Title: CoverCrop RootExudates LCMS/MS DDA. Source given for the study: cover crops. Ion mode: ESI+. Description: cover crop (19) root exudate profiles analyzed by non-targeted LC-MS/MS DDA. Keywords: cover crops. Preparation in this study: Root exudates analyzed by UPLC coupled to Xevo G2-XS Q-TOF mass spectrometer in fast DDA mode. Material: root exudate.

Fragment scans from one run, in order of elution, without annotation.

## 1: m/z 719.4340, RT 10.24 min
276.004:145;
305.146:190;
318.115:235;
371.154:636;
371.173:999;
372.167:285;
373.126:140;
401.137:135;
467.195:220;
488.154:140;
507.792:269;
548.821:165;
638.310:155;
684.348:220

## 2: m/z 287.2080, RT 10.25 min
81.070:462;
105.068:666;
107.089:365;
121.101:408;
123.118:419;
123.126:852;
134.063:354;
135.124:999;
145.070:451;
187.156:462;
226.872:290;
246.142:967;
259.137:559;
273.147:408

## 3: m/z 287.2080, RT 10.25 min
119.085:734;
128.068:999;
131.086:891;
139.149:587;
144.100:632;
145.100:764;
165.136:705;
176.159:866;
185.126:779;
189.162:720;
211.151:602;
242.197:602;
246.199:720;
273.151:617

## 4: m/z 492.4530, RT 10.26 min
240.265:41;
240.278:40;
322.348:999;
323.351:133;
365.144:65

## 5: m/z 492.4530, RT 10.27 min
240.265:122;
240.278:52;
322.348:999;
323.349:178;
365.142:104;
366.143:47;
451.244:48

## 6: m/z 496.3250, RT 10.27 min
185.125:202;
319.231:155;
336.210:164;
371.162:999;
371.180:136;
373.306:141;
375.290:136;
409.338:272;
433.243:348;
447.742:150;
453.279:249;
455.221:179;
455.306:207;
496.327:584

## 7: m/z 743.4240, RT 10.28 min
123.077:22;
250.077:17;
270.978:15;
371.171:35;
379.036:23;
415.961:17;
487.087:17;
521.311:24;
631.312:18;
658.135:20;
661.901:27;
685.401:23;
703.364:34;
743.433:999

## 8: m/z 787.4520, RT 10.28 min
321.215:945;
348.148:945;
448.155:648;
534.079:702;
552.049:648;
615.395:756;
672.226:675;
675.274:810;
706.319:648;
726.423:783;
733.375:999;
741.081:783;
741.261:918;
769.501:729

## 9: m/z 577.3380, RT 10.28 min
131.076:216;
149.022:182;
174.090:117;
242.191:123;
294.257:270;
379.179:205;
384.696:123;
392.220:113;
401.348:130;
495.105:195;
541.379:199;
542.373:140;
561.229:123;
577.332:999

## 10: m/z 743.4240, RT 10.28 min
87.042:333;
217.046:321;
343.218:689;
372.174:792;
417.241:356;
429.141:999;
618.095:344;
657.260:413;
669.339:321;
683.422:321;
688.914:563;
698.720:379;
699.335:356;
700.487:413

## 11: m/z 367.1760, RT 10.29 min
106.077:253;
133.098:190;
137.137:195;
147.122:253;
165.055:201;
197.068:368;
207.113:241;
249.136:258;
268.032:218;
287.149:241;
326.234:264;
326.259:201;
327.241:999;
349.288:258

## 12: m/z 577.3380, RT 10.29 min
98.920:799;
117.086:430;
203.182:615;
229.140:814;
235.137:400;
259.135:477;
262.078:507;
323.267:707;
341.132:461;
392.166:538;
446.299:461;
487.418:430;
503.189:430;
533.230:999

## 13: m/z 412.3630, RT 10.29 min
108.082:45;
371.165:999;
372.161:129;
372.180:107;
373.164:43

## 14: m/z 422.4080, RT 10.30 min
226.253:171;
226.264:152;
308.334:999;
309.333:85;
309.349:56

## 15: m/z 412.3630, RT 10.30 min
108.082:84;
371.163:999;
372.169:198

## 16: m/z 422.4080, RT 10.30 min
204.135:40;
226.257:197;
308.333:999;
309.335:145;
322.343:236;
323.356:59;
324.250:40;
336.376:98

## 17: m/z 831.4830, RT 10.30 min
117.093:143;
175.132:57;
175.138:34;
233.176:83;
291.212:31;
295.032:32;
492.320:24;
495.341:26;
506.091:27;
626.972:24;
658.413:29;
730.925:46;
747.905:35;
831.485:999

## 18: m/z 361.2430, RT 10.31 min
147.126:149;
149.125:172;
157.101:161;
187.021:230;
188.108:488;
240.954:552;
303.197:172;
305.173:161;
321.228:999;
321.252:379;
326.259:264;
333.165:241;
333.281:172;
344.166:218

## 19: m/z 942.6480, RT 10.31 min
291.237:65;
291.249:105;
509.507:40;
545.261:39;
600.100:40;
617.149:51;
632.783:53;
648.152:45;
885.451:84;
898.543:50;
905.183:42;
925.620:88;
934.491:42;
942.650:999

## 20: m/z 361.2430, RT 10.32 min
81.070:161;
116.045:156;
185.099:197;
193.021:526;
227.152:233;
238.993:419;
245.108:203;
296.175:161;
298.196:173;
316.252:257;
320.262:180;
321.221:999;
343.259:377;
355.141:419

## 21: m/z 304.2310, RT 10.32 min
99.084:482;
109.087:637;
137.054:448;
150.132:930;
154.970:586;
179.114:517;
187.152:689;
202.071:706;
208.034:431;
218.108:603;
219.112:448;
259.133:465;
264.098:465;
275.141:999

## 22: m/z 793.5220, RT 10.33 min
103.078:468;
133.086:893;
231.136:595;
291.231:935;
387.135:893;
415.178:489;
493.588:702;
495.369:510;
538.627:787;
677.523:532;
713.335:510;
733.476:532;
771.729:553;
782.433:999

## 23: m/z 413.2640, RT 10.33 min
160.068:163;
161.135:276;
177.095:123;
189.164:128;
228.140:123;
283.251:168;
321.212:123;
326.974:123;
330.210:143;
372.162:999;
372.178:560;
373.163:387;
373.217:163;
413.260:259

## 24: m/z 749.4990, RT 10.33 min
177.115:58;
236.167:49;
307.264:40;
333.221:40;
423.271:43;
427.081:64;
434.756:49;
494.099:134;
536.244:56;
551.835:41;
562.103:40;
689.437:53;
715.261:44;
749.507:999

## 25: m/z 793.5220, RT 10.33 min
69.037:67;
133.086:187;
235.138:45;
388.154:49;
481.064:77;
510.301:108;
589.322:47;
611.267:79;
676.305:59;
711.422:67;
735.314:59;
759.785:49;
781.282:70;
793.532:999

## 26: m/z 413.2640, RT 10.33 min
113.065:148;
121.064:432;
177.164:160;
207.086:142;
212.247:307;
259.073:325;
331.135:378;
369.286:290;
372.153:809;
372.174:999;
373.155:331;
373.177:591;
373.210:266;
373.273:408

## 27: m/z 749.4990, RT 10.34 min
165.088:90;
169.044:74;
183.069:167;
223.145:98;
291.229:114;
501.429:148;
581.308:130;
613.259:159;
651.363:108;
652.771:79;
704.355:79;
706.363:79;
708.462:106;
749.510:999

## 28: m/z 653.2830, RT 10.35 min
217.112:530;
318.047:734;
342.866:510;
350.868:755;
376.305:571;
465.190:571;
473.392:591;
482.784:713;
600.190:999;
607.367:551;
608.401:571;
622.420:551;
642.860:591;
651.134:551

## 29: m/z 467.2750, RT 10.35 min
113.106:269;
124.081:448;
227.204:218;
271.124:198;
275.116:307;
324.841:416;
385.176:999;
385.193:352;
385.285:413;
386.357:256;
387.298:454;
388.317:198;
399.194:211;
447.312:371

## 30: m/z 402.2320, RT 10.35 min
107.087:212;
145.103:119;
159.125:133;
168.997:212;
234.236:188;
279.207:129;
320.311:163;
321.219:148;
361.178:124;
361.257:217;
361.275:999;
363.180:133;
375.259:124;
380.273:133

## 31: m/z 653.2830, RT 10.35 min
224.133:283;
227.174:313;
256.165:283;
301.177:333;
339.138:363;
376.317:999;
509.378:303;
525.016:575;
536.583:343;
579.707:343;
631.419:424;
635.503:525;
641.126:393;
642.883:303

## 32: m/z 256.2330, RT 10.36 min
102.094:230;
149.036:103;
157.084:218;
161.102:117;
171.108:103;
172.124:84;
183.055:115;
200.131:176;
200.204:999;
200.218:169;
201.199:103;
202.122:98;
222.111:109;
227.078:129

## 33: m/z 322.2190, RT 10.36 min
93.071:606;
95.092:696;
146.069:624;
210.120:696;
211.129:678;
234.116:589;
277.120:963;
281.262:892;
282.064:856;
282.180:660;
294.117:642;
294.234:696;
305.104:999;
305.229:589

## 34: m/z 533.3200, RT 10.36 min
99.118:249;
103.082:249;
165.092:199;
208.924:235;
249.091:242;
257.065:242;
353.214:206;
393.281:213;
430.202:263;
437.169:221;
439.310:206;
491.352:441;
493.317:871;
493.337:999

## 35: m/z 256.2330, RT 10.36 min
88.079:126;
100.072:103;
102.099:228;
116.111:143;
133.107:168;
145.093:86;
145.101:128;
159.123:86;
161.143:123;
171.108:103;
172.177:106;
173.086:114;
200.202:999;
241.092:94

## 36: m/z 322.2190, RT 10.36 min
81.073:479;
95.089:272;
161.865:329;
190.169:225;
236.153:244;
240.964:263;
249.156:272;
263.145:263;
282.052:235;
282.274:423;
286.754:357;
287.176:272;
306.137:517;
322.219:999

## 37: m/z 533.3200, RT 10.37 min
149.137:108;
164.087:144;
179.101:88;
203.067:88;
233.159:88;
371.248:88;
432.956:124;
493.020:118;
493.288:118;
493.328:999;
493.350:260;
494.046:101;
494.245:137;
524.291:147

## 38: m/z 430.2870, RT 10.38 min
75.040:676;
150.088:646;
175.069:735;
180.039:911;
251.071:646;
259.191:999;
301.218:705;
357.215:970;
367.202:735;
388.366:735;
390.316:646;
412.325:852;
413.269:852;
422.094:676

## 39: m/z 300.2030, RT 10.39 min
131.083:131;
133.102:83;
145.105:86;
160.111:84;
161.086:84;
172.110:109;
174.087:99;
174.095:234;
176.108:999;
177.113:60;
229.147:63;
230.158:79;
257.222:73;
271.155:92

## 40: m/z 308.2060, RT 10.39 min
137.141:49;
156.896:43;
173.117:43;
186.186:999;
222.132:55;
237.162:45;
268.264:187

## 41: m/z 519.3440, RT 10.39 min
281.058:178;
282.996:190;
287.165:158;
327.295:130;
360.767:122;
367.146:130;
378.176:142;
417.100:205;
438.153:146;
438.189:112;
458.298:237;
501.358:999;
501.384:114;
502.371:233

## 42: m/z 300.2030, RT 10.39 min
69.074:350;
83.091:143;
109.102:113;
131.091:120;
143.087:115;
150.971:139;
160.074:175;
161.081:163;
174.086:190;
174.095:559;
176.106:999;
176.117:456;
188.106:113;
234.025:223

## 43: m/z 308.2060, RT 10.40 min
81.071:100;
85.104:55;
91.054:59;
149.104:107;
154.033:78;
170.099:56;
186.188:999;
207.102:73;
253.103:54;
260.209:49;
268.259:142;
268.268:181;
274.158:54;
290.200:75

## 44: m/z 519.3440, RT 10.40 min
169.088:87;
227.084:79;
236.170:70;
308.052:79;
371.231:120;
416.353:70;
432.337:72;
438.170:474;
468.268:67;
496.276:67;
501.361:999;
502.278:132;
502.352:316;
502.373:220

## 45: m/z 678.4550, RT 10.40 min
152.107:216;
167.067:439;
177.112:266;
191.107:216;
291.232:302;
449.151:237;
470.081:216;
535.305:359;
550.297:280;
607.322:237;
660.389:288;
661.439:288;
661.468:237;
678.452:999

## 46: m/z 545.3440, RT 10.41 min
57.071:129;
125.100:123;
134.096:102;
209.128:290;
435.295:174;
487.231:99;
487.355:123;
503.403:96;
505.288:844;
505.306:999;
528.489:117;
529.287:105;
529.392:105;
543.082:99

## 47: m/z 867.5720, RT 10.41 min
247.057:35;
257.094:35;
373.110:42;
387.214:48;
409.208:43;
506.307:35;
592.129:46;
607.450:51;
608.642:35;
666.457:40;
710.376:208;
778.365:55;
851.067:37;
867.570:999

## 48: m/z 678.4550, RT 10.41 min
133.087:685;
253.144:465;
334.934:322;
356.167:774;
379.219:393;
451.012:703;
473.377:322;
485.430:619;
507.137:357;
535.306:488;
581.393:393;
594.212:393;
661.457:536;
678.448:999

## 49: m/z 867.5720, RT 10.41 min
174.027:63;
207.076:67;
323.260:59;
395.184:48;
582.259:84;
626.282:44;
643.695:71;
673.977:88;
767.392:59;
821.496:46;
826.401:98;
826.435:84;
836.748:52;
867.571:999

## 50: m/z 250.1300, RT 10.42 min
127.005:231;
194.093:262;
194.103:630;
195.103:403;
206.099:316;
208.108:483;
208.118:999;
209.113:319;
220.114:255;
220.124:481;
221.124:344;
222.116:184;
222.129:567;
235.134:392

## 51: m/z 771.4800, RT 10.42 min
241.206:250;
339.199:999;
383.177:309;
399.218:297;
424.354:452;
456.137:285;
486.257:297;
531.061:369;
534.288:273;
599.082:677;
646.224:309;
700.357:273;
712.622:547;
734.470:321

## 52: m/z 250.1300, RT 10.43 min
127.006:999;
180.081:268;
180.090:214;
193.106:193;
194.097:250;
207.095:217;
208.112:968;
208.120:680;
209.119:298;
220.116:413;
221.120:762;
234.130:490;
235.136:861;
235.150:243

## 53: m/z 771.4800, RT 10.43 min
184.076:48;
195.011:78;
232.959:46;
423.843:55;
442.232:44;
505.300:48;
527.080:56;
569.079:65;
589.170:49;
633.804:203;
681.396:53;
717.391:46;
727.215:69;
771.489:999

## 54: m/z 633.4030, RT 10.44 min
221.078:165;
279.155:165;
335.266:330;
361.171:203;
371.163:190;
414.881:178;
423.236:260;
503.348:267;
507.210:190;
507.322:171;
529.373:178;
533.733:267;
587.459:222;
633.403:999

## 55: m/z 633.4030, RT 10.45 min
126.981:837;
133.089:612;
211.101:532;
279.116:918;
291.239:805;
307.208:532;
358.130:548;
467.825:564;
471.227:886;
527.268:886;
551.384:660;
574.550:999;
592.381:612;
617.447:821

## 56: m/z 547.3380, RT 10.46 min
123.075:287;
209.141:654;
221.137:861;
355.157:608;
371.148:298;
443.262:999;
449.279:390;
466.756:356;
501.319:333;
503.241:792;
506.288:310;
515.779:321;
516.299:540;
530.438:919

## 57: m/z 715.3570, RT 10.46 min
188.101:29;
236.145:31;
294.954:30;
378.205:30;
392.430:31;
409.096:32;
574.496:46;
614.460:41;
632.972:34;
659.229:36;
669.393:36;
674.373:30;
710.694:34;
715.367:999

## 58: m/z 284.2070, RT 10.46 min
81.073:251;
109.103:280;
164.081:305;
184.107:359;
185.122:453;
186.125:315;
201.154:409;
210.142:325;
226.166:379;
227.078:418;
236.151:295;
241.085:274;
255.205:261;
266.192:999

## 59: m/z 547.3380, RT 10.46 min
151.080:105;
170.052:82;
255.104:82;
272.194:155;
333.208:146;
416.131:82;
443.930:94;
457.173:91;
465.202:140;
506.291:129;
507.285:82;
513.343:184;
529.353:88;
547.342:999

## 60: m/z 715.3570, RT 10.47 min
159.089:320;
349.248:372;
396.187:359;
411.232:397;
424.272:999;
425.220:538;
458.186:410;
465.958:320;
481.368:320;
531.265:320;
577.336:423;
585.947:333;
626.416:320;
669.410:704
